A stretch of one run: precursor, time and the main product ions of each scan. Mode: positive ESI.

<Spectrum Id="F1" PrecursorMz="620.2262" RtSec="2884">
<masses>238.957 285.282 376.222 377.328 406.355 427.432 429.420 433.221 437.346 451.508 493.419 494.721 509.164 517.758 521.567 523.567 531.612 546.537 555.414 559.631 560.432 561.648 562.641 563.641 564.360 565.360 569.657 574.244 575.272 584.823 591.740 601.629 602.647 603.631 605.925 612.431</masses>
<heights>225 113 106 117 63 69 82 549 125 65 61 183 121 78 93 84 109 99 94 124 158 750 780 236 276 538 146 64 62 87 146 710 999 771 96 158</heights>
</Spectrum>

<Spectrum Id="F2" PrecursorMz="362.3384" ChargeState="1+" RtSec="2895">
<masses>95.967 100.053 137.080 160.104 188.029 190.176 194.045 200.098 208.116 209.092 218.237 225.033 243.198 245.290 255.083 261.210 263.146 265.319 270.217 288.275 290.341 292.130 302.201 306.311 320.299 326.298 334.266 344.411</masses>
<heights>168 43 32 72 287 149 96 288 197 110 137 66 88 30 154 152 206 71 41 71 94 115 447 122 89 325 95 999</heights>
</Spectrum>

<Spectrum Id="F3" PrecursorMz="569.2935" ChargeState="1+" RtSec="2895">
<masses>401.107 457.169 513.232</masses>
<heights>185 999 149</heights>
</Spectrum>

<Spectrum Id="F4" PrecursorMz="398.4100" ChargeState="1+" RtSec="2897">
<masses>115.011 127.926 128.953 130.919 171.075 215.909 220.922 225.205 335.675 354.374 364.996 370.404 380.389</masses>
<heights>59 64 85 54 66 58 75 61 78 174 57 999 345</heights>
</Spectrum>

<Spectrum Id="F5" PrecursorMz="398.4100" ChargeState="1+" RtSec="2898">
<masses>146.992 166.995 181.165 199.074 215.167 244.235 255.279 297.250 298.324 299.147 309.341 313.123 324.349 326.181 329.338 332.662 338.369 339.213 353.270 356.378 362.333 363.419 367.280 368.452 380.361 387.202</masses>
<heights>35 68 48 84 32 32 49 68 199 788 95 37 43 35 36 33 63 41 32 67 74 36 39 58 999 41</heights>
</Spectrum>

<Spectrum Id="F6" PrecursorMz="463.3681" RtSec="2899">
<masses>82.988 85.010 86.116 99.047 141.046 142.043 143.084 148.993 155.084 156.140 157.133 165.150 169.151 177.093 183.016 193.087 211.065 289.153 290.171 291.249 295.203 303.078 304.227 305.264 307.260 308.243 309.297 322.275 323.266 332.988 351.311 355.423 397.372 407.234 445.407 446.207</masses>
<heights>90 280 195 327 492 492 87 68 368 283 88 161 40 54 96 262 92 228 517 572 200 205 339 555 98 363 351 185 227 83 699 44 58 67 999 319</heights>
</Spectrum>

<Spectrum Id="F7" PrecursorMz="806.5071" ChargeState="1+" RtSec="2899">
<masses>125.000 152.007 184.073 185.077 198.975 219.174 241.156 370.173 588.341 806.508</masses>
<heights>58 459 999 127 72 408 335 834 301 820</heights>
</Spectrum>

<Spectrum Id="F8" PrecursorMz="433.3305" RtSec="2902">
<masses>85.075 99.063 127.001 139.128 141.083 148.911 207.154 208.839 210.977 239.064 275.107 279.149 289.075 293.131 303.280 307.198 319.066 320.914 322.925 335.333 345.172 351.248 361.397 373.337 374.277 375.361 377.341 378.308 397.485 403.362 415.343 416.359 424.785</masses>
<heights>409 198 619 51 867 293 34 37 31 54 929 37 999 368 42 241 42 173 230 65 61 32 45 108 31 110 68 34 63 33 497 139 45</heights>
</Spectrum>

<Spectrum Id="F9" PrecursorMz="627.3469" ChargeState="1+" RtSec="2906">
<masses>131.076 134.966 173.069 187.137 201.145 203.183 271.331 287.076 289.268 313.251 314.320 315.105 327.325 339.280 340.336 341.364 342.316 343.315 345.380 371.363 413.303 542.861 569.081 595.925 608.671 609.648 610.609</masses>
<heights>30 31 32 31 31 62 37 46 35 34 158 167 32 999 70 486 128 48 69 42 30 36 32 36 86 163 60</heights>
</Spectrum>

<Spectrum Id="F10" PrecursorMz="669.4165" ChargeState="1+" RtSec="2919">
<masses>153.168 195.008 283.244 291.244 295.350 308.340 340.248 356.285 395.374 413.458 437.501 442.410 443.432 475.754 497.559 539.593 544.658 545.715 551.479 570.271 571.634 581.666 585.597 596.529 607.555 610.004 611.568 613.417 622.537 624.599 633.824 634.613 646.985 650.648 651.575 652.504</masses>
<heights>53 75 75 53 242 113 136 61 71 137 67 76 57 106 61 81 158 67 66 188 293 83 173 56 111 113 620 217 91 174 62 63 91 156 999 261</heights>
</Spectrum>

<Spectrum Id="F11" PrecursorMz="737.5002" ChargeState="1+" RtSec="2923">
<masses>184.018 190.156 203.040 255.227 311.254 363.340 369.364 379.459 425.297 453.524 483.655 491.206 499.403 551.582 552.682 565.447 593.514 595.537 596.547 603.554 610.491 613.810 635.583 639.643 659.719 661.673 667.642 677.614 678.797 679.700 691.475 694.854 705.466 718.655 719.581 720.683</masses>
<heights>441 238 243 136 791 410 186 150 154 136 180 135 213 345 802 174 293 134 983 160 162 331 148 621 278 213 146 322 622 377 191 136 263 272 999 288</heights>
</Spectrum>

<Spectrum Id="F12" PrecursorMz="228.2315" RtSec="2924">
<masses>74.042 88.066 95.038 125.116 128.063 130.085 140.016 147.129 150.061 167.943 169.064 170.199 175.104 182.065 182.907 184.084 193.197 210.061 211.116</masses>
<heights>136 211 209 158 327 174 147 101 40 223 47 288 98 103 198 41 402 999 636</heights>
</Spectrum>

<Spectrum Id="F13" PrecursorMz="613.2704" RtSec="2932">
<masses>444.180 445.182 499.240 500.243 501.246 556.305 557.309</masses>
<heights>55 54 105 676 999 225 522</heights>
</Spectrum>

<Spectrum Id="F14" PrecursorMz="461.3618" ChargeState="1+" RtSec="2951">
<masses>83.105 85.085 99.031 113.054 141.037 148.919 155.083 289.098 303.179 307.152 321.211 443.490</masses>
<heights>35 340 392 77 682 114 672 999 838 389 292 44</heights>
</Spectrum>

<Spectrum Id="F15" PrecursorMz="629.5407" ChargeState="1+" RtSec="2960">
<masses>269.253 270.209 341.308 342.323 343.294 611.564</masses>
<heights>52 64 557 999 507 35</heights>
</Spectrum>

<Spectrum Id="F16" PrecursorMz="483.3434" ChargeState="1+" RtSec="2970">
<masses>183.113 216.085 253.212 254.226 267.287 271.237 272.337 273.280 329.214 343.230 344.211 410.423 423.434 425.494 464.481 465.428 466.509 474.922</masses>
<heights>49 310 350 461 39 136 103 38 219 104 62 38 64 83 231 999 192 58</heights>
</Spectrum>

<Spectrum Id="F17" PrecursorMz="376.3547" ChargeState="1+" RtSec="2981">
<masses>95.097 123.032 129.144 137.142 151.143 157.065 161.092 166.125 177.179 193.156 220.135 222.192 223.124 239.162 251.102 274.063 275.339 278.338 292.367 293.261 294.360 302.223 303.341 304.349 306.666 316.387 317.215 319.183 321.223 330.325 334.281 340.250 341.354 359.296 360.411 368.168</masses>
<heights>55 52 46 84 111 125 48 96 62 58 58 107 64 51 80 147 70 123 69 523 133 60 167 65 55 90 207 183 102 66 216 71 104 999 68 120</heights>
</Spectrum>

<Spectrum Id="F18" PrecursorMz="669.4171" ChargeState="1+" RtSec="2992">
<masses>133.174 136.152 171.074 250.255 273.725 324.083 347.940 394.474 499.240 555.302 611.358</masses>
<heights>88 100 102 109 104 102 101 101 859 999 224</heights>
</Spectrum>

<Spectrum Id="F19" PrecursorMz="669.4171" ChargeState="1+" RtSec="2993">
<masses>195.030 250.257 277.252 282.252 307.077 311.264 323.227 329.322 357.178 383.378 386.475 407.323 475.718 481.512 488.661 489.546 507.771 511.434 545.466 594.713 595.463 609.618 611.397 612.295 613.382 624.437 633.653 634.403 639.078 651.416 652.551</masses>
<heights>31 84 39 44 49 41 38 34 36 56 33 33 36 57 105 80 51 44 88 57 36 51 999 78 169 38 57 35 32 392 267</heights>
</Spectrum>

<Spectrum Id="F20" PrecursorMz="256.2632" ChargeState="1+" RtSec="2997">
<masses>56.912 95.047 108.993 125.134 145.114 153.196 154.192 168.029 186.167 187.031 196.084 197.163 198.106 200.148 201.126 202.205 209.236 211.228 221.144 238.127 239.182</masses>
<heights>31 91 40 113 31 56 43 53 110 57 247 321 79 133 43 69 44 42 56 765 999</heights>
</Spectrum>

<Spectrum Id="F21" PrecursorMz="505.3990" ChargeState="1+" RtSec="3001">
<masses>151.069 199.208 225.268 247.247 339.401 375.329 419.332 433.671 445.540 447.506 459.683 461.216 486.572 487.577 488.667 489.287 497.317</masses>
<heights>37 34 41 40 45 43 34 44 58 141 32 46 53 999 158 50 150</heights>
</Spectrum>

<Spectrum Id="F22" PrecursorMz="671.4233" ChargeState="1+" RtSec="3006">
<masses>165.120 168.157 177.081 184.097 331.276 389.236 403.440 426.322 451.502 460.484 467.355 487.588 490.377 499.027 501.483 517.604 524.606 557.687 559.670 573.711 583.625 595.692 600.669 602.493 610.852 611.827 612.456 613.532 614.583 615.542 618.780 635.518 636.920 652.827 653.632 654.553</masses>
<heights>52 51 73 85 86 56 90 107 64 89 55 87 74 67 72 57 59 85 68 56 340 75 66 68 126 454 756 999 718 585 58 115 74 303 797 304</heights>
</Spectrum>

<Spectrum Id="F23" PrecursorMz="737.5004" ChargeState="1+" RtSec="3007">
<masses>126.102 137.883 153.021 157.131 184.073 185.076 202.091 267.090 299.204 327.177 334.768 341.717 362.063 410.892 418.194 480.097 497.665 549.310 559.666 589.117 605.372 613.146 639.440 661.439</masses>
<heights>88 56 53 55 999 137 54 58 59 61 60 55 62 56 51 54 61 68 69 68 256 58 599 188</heights>
</Spectrum>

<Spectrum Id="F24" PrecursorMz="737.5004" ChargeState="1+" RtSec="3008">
<masses>184.010 184.995 639.544 677.621 679.542 718.751 719.716</masses>
<heights>166 31 550 31 999 31 112</heights>
</Spectrum>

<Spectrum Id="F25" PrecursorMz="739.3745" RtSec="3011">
<masses>97.014 106.884 109.933 184.073 185.077 234.073 311.256 312.262 340.758 376.398 481.142 598.491 641.442 645.698 674.900 691.730 707.042</masses>
<heights>54 52 47 999 77 63 214 202 46 51 61 836 275 52 68 61 59</heights>
</Spectrum>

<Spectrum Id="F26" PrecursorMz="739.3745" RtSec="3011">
<masses>184.056 365.328 597.627 598.567 612.467 641.520 681.568 720.589 722.329</masses>
<heights>36 95 123 946 45 51 36 38 999</heights>
</Spectrum>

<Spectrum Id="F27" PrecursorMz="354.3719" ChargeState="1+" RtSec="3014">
<masses>103.005 151.181 151.907 175.053 192.015 197.105 207.247 234.265 262.224 266.884 270.702 294.255 295.251 296.282 298.135 300.305 326.142 336.353 337.330</masses>
<heights>999 36 57 721 58 36 31 57 82 116 52 49 45 40 48 33 35 398 607</heights>
</Spectrum>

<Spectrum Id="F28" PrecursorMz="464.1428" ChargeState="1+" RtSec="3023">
<masses>101.916 109.101 130.824 132.955 149.044 151.041 295.901 330.056 341.016 342.018 343.015 359.030 361.026 427.198 431.086</masses>
<heights>54 46 50 45 211 77 44 51 136 195 999 135 638 57 202</heights>
</Spectrum>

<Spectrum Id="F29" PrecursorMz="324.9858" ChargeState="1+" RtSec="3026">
<masses>73.097 125.159 127.001 137.139 150.996 163.020 179.166 181.124 183.105 205.019 209.114 211.067 213.089 219.134 220.152 225.136 241.196 251.102 264.241 265.173 266.271 267.207 268.143 269.224 280.712 283.352 289.261 293.341 307.267 308.334</masses>
<heights>47 52 57 57 62 31 65 31 89 40 68 63 75 42 53 37 34 130 41 262 48 133 30 259 55 217 195 65 999 136</heights>
</Spectrum>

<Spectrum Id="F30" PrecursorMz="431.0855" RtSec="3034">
<masses>311.324 320.963 341.026 342.044 343.018 343.989 359.017 361.020 413.408</masses>
<heights>31 44 141 125 999 31 36 162 30</heights>
</Spectrum>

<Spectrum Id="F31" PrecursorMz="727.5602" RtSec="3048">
<masses>146.982 542.491 543.495 544.497 667.486 668.490 727.563</masses>
<heights>116 136 377 935 246 999 164</heights>
</Spectrum>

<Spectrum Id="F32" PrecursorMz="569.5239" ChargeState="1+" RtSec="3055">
<masses>164.057 177.098 185.158 203.056 215.032 234.975 271.209 279.139 307.201 322.342 371.449 409.485 410.467 417.469 429.479 465.505 497.500 506.729 509.297 510.454 511.550 513.396 514.548 515.714 522.638 526.874 527.698 528.785 531.459 533.533 541.379 542.215 546.153 550.805 551.594 552.568</masses>
<heights>38 40 34 46 39 36 53 34 53 50 60 43 33 38 70 62 78 80 320 80 244 433 62 66 98 91 36 41 71 206 65 53 51 204 999 404</heights>
</Spectrum>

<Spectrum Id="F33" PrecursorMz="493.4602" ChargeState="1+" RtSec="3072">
<masses>385.454 403.420 419.460 421.431 439.417 448.389 475.437</masses>
<heights>36 491 31 999 271 52 53</heights>
</Spectrum>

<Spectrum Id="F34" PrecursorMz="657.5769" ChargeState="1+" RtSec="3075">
<masses>160.021 291.326 301.321 343.302 344.372 345.922 384.287 390.336 428.303 444.915 477.552 487.449 509.170 526.548 529.534 537.614 539.269 559.723 561.563 567.847 569.364 581.470 583.684 584.336 597.392 599.462 601.324 602.292 612.534 613.416 615.525 621.585 627.900 639.689 640.639 641.492</masses>
<heights>32 44 52 42 35 35 84 43 43 117 33 41 41 33 60 36 41 104 72 57 36 46 38 51 43 290 219 59 71 58 58 51 54 999 212 40</heights>
</Spectrum>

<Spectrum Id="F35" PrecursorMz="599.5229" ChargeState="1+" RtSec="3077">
<masses>313.339 485.591 487.472 509.686 511.694 539.671 541.357 543.422 563.900 569.670 581.536 582.536 591.110</masses>
<heights>31 31 41 34 104 32 52 216 51 34 999 156 67</heights>
</Spectrum>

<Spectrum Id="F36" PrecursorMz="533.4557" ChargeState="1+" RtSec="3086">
<masses>123.058 151.182 211.169 233.256 253.228 294.051 345.963 394.375 403.317 429.272 459.407 475.458 497.506 515.581 516.585 525.263</masses>
<heights>36 45 31 37 51 39 35 36 55 38 58 150 146 999 324 84</heights>
</Spectrum>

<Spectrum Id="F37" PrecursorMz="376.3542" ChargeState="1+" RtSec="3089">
<masses>112.950 127.080 137.108 138.175 142.069 176.997 187.165 194.030 204.036 207.180 208.167 209.247 236.204 237.127 238.093 243.227 255.067 259.165 263.325 278.194 292.301 293.244 294.154 302.201 313.180 318.394 320.084 330.284 331.282 341.231 344.211 349.369 357.424 358.341 359.233 367.341</masses>
<heights>55 57 128 81 45 122 55 98 71 61 178 81 49 51 51 49 43 136 115 139 65 135 110 97 82 96 159 80 127 86 122 70 75 999 599 97</heights>
</Spectrum>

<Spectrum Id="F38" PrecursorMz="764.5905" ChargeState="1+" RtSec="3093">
<masses>183.985 579.602 623.576 705.580 706.597</masses>
<heights>114 111 999 92 313</heights>
</Spectrum>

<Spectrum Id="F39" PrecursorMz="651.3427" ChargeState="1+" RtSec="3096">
<masses>277.232 295.251 322.000 371.116 577.569 591.564 632.864 634.212</masses>
<heights>98 929 432 42 41 104 54 999</heights>
</Spectrum>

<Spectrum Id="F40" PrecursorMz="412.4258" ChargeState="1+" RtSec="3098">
<masses>184.200 199.206 212.152 213.239 216.197 240.196 241.254 244.207 254.206 268.252 281.013 301.125 352.255 366.713 370.452 394.415 395.373</masses>
<heights>73 41 447 43 47 510 125 38 35 49 37 86 83 39 43 999 513</heights>
</Spectrum>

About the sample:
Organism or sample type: Homo sapiens
Mass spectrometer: LTQ Orbitrap Velos
Run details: method: lipidomics, positive mode; material: Calu-3 2B4 cells; time: 18 hours; treatment: MERS-CoV delta4b mutant infection
Project: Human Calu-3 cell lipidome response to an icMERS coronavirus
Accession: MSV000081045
